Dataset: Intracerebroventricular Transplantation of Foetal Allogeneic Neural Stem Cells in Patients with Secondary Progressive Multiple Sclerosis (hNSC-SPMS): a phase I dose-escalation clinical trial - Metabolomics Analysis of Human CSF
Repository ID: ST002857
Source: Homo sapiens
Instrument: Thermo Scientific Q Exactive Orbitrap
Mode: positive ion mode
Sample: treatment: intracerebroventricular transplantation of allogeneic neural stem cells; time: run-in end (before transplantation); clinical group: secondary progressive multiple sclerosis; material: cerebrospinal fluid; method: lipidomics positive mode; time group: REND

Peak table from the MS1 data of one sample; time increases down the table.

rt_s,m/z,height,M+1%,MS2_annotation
22,146.0188,5.7e5,-,
22,612.9840,5.5e5,-,
22,270.9120,5.3e5,-,
22,434.9178,5.2e5,-,
22,598.9245,5.0e5,-,
22,656.8830,4.6e5,-,
22,866.9799,4.4e5,-,
22,352.9149,4.3e5,-,
22,242.9617,4.1e5,-,
22,472.9137,4.0e5,-,
22,680.9281,4.0e5,-,
22,328.8706,3.6e5,-,
22,534.9895,3.2e5,-,
22,368.9463,3.2e5,-,
22,620.8877,3.1e5,-,
22,254.9827,3.1e5,-,
23,128.9535,2.9e6,-,
23,374.9624,2.8e6,10,
23,339.0540,1.9e6,17,
23,250.9488,1.0e6,-,
23,308.9334,7.3e5,-,
23,332.9518,6.6e5,-,
23,144.9273,5.9e5,-,
23,316.9205,5.7e5,-,
23,414.9549,4.9e5,-,
23,191.0766,4.8e5,-,
23,496.9578,4.5e5,-,
23,398.9235,4.3e5,-,
23,308.9075,3.9e5,-,
23,390.9103,3.9e5,-,
23,480.9269,3.8e5,-,
23,562.9299,3.6e5,-,
24,265.0352,4.8e5,-,
24,355.0281,4.0e5,-,
25,263.0559,5.0e6,-,
25,285.0378,7.9e5,-,
25,264.0547,6.7e5,-,
25,265.0529,5.3e5,-,
28,247.0037,9.0e5,12,
28,262.9815,4.0e5,-,
29,453.1667,3.0e7,27,
29,415.2109,2.7e7,26,
29,437.1928,2.4e7,27,
29,432.2376,4.7e6,25,
29,475.2703,1.6e6,13,
29,329.0066,1.1e6,19,
29,281.1380,8.9e5,-,C15H21O5+
29,502.3157,6.4e5,34,
29,411.0097,4.8e5,23,
29,519.1960,4.2e5,-,
30,344.9841,6.6e5,-,
30,493.0126,5.4e5,22,
37,339.0539,6.0e5,21,
38,413.0727,5.8e5,29,
39,263.0558,4.3e6,-,
39,285.0377,6.7e5,-,
39,264.0553,5.7e5,-,
39,323.0644,4.3e5,26,
39,265.0528,4.3e5,-,
46,223.0633,2.3e7,2,
46,337.0744,1.7e7,23,
46,297.0820,9.0e6,-,
46,299.0613,5.1e6,-,
46,225.0426,4.8e6,3,
46,224.0623,2.9e6,8,
46,283.1208,2.6e6,-,
46,315.0924,2.6e6,-,
46,341.1081,2.5e6,21,
46,353.0483,2.2e6,21,
46,281.0505,1.8e6,-,
46,298.0813,1.8e6,-,
46,227.0218,1.6e6,-,
46,248.0585,1.5e6,-,
46,264.0898,1.4e6,-,
46,332.1190,1.4e6,-,
46,299.0785,1.2e6,12,
46,285.1001,1.1e6,-,
46,250.0378,1.1e6,-,
46,322.0772,1.0e6,21,
46,300.0604,9.7e5,-,
46,229.0011,8.8e5,-,
46,301.0580,6.8e5,-,
46,287.0793,6.7e5,-,
46,226.0418,6.2e5,8,
46,252.0170,5.8e5,-,
46,269.0687,5.3e5,-,
46,267.0895,5.1e5,-,
46,207.0315,4.8e5,-,
46,316.0918,4.7e5,-,
46,317.0893,3.7e5,-,
46,289.0586,3.6e5,-,
46,359.0561,3.4e5,20,
46,284.1207,3.1e5,-,
46,282.0498,3.0e5,-,
46,266.0691,2.9e5,-,
47,415.2108,3.4e7,27,
47,432.2374,6.3e6,26,
47,454.1700,3.2e6,-,
47,867.3699,1.6e6,58,
47,851.3959,1.1e6,54,
47,281.1379,1.1e6,16,
47,846.4405,4.5e5,55,
47,295.1172,3.2e5,17,
47,519.1963,3.0e5,26,
48,473.2639,3.4e7,29,
48,460.2686,2.4e6,28,
48,502.3156,1.1e6,30,
48,455.1652,7.0e5,-,
48,397.2005,4.1e5,21,
48,446.2530,3.7e5,29,
51,225.1081,6.2e5,11,
55,165.0508,9.4e5,12,
62,413.0729,2.9e5,25,
64,181.0283,4.6e5,7,
66,309.2058,3.0e5,19,
70,337.0745,1.1e7,22,
70,315.0926,3.5e6,-,
70,332.1191,1.9e6,-,
70,353.0485,1.2e6,21,
70,316.0919,6.7e5,-,
70,317.0893,4.3e5,17,
70,333.1184,4.1e5,-,
70,397.0830,3.7e5,35,
70,334.1156,2.9e5,-,
71,225.0427,1.7e7,-,
71,250.0378,3.9e6,-,
71,229.0012,2.9e6,-,
71,226.0418,2.3e6,9,
71,287.0794,1.9e6,-,
71,252.0171,1.9e6,-,
71,227.0394,1.6e6,-,
71,269.0688,1.6e6,-,
71,267.0896,1.4e6,-,
71,289.0587,1.1e6,-,
71,271.0480,8.4e5,-,
71,266.0691,6.8e5,-,
71,250.0554,5.5e5,-,
71,229.0188,5.5e5,-,
71,230.0004,4.3e5,-,
71,329.1262,4.0e5,17,
71,265.0890,3.5e5,-,
73,223.0634,7.4e7,-,
73,297.0821,6.4e7,23,
73,389.1111,4.2e7,32,
73,371.1007,3.4e7,31,
73,299.0614,3.3e7,-,
73,411.0931,2.6e7,31,
73,281.0506,1.7e7,-,
73,341.1082,1.5e7,21,
73,209.1022,9.8e6,6,
73,224.0625,9.5e6,9,
73,355.0694,8.5e6,28,
73,322.0773,7.5e6,-,
73,225.0601,7.4e6,4,
73,300.0608,6.4e6,-,
73,283.1208,6.2e6,12,
73,227.0218,5.6e6,-,
73,248.0586,4.8e6,-,
73,427.0671,4.7e6,29,
73,149.0447,4.5e6,5,
73,211.0814,4.5e6,4,
73,301.0580,4.4e6,-,
73,167.0553,3.6e6,6,
73,190.0712,3.3e6,6,
73,282.0497,3.0e6,7,
73,264.0899,3.0e6,5,
73,285.1001,2.8e6,-,
73,191.0916,2.6e6,7,
73,151.0240,2.6e6,-,
73,283.0474,2.1e6,-,
73,406.1378,2.1e6,30,
73,192.0505,2.0e6,-,
73,169.0345,1.9e6,-,
73,207.0314,1.8e6,5,
73,283.0302,1.7e6,-,
73,434.1691,1.6e6,33,
73,251.1490,1.5e6,-,
73,323.0766,1.5e6,-,
73,338.1085,1.3e6,23,
73,324.0738,9.9e5,25,
73,193.0710,9.0e5,-,
73,210.1017,8.2e5,-,
73,359.1187,7.0e5,22,
73,228.0209,6.8e5,11,
73,302.0571,6.0e5,-,
73,249.0573,5.9e5,-,
73,213.0607,5.8e5,-,
73,420.1533,4.9e5,30,
73,174.0400,4.7e5,-,
73,471.1018,4.6e5,-,
73,251.0366,4.6e5,-,
73,357.1394,4.5e5,-,
73,393.1049,4.2e5,-,
73,150.0443,4.1e5,-,
73,171.0138,3.9e5,-,
73,433.0752,3.9e5,28,
73,268.9779,3.9e5,-,
73,375.0936,3.8e5,-,
73,168.0548,3.8e5,-,
73,331.1055,3.7e5,-,
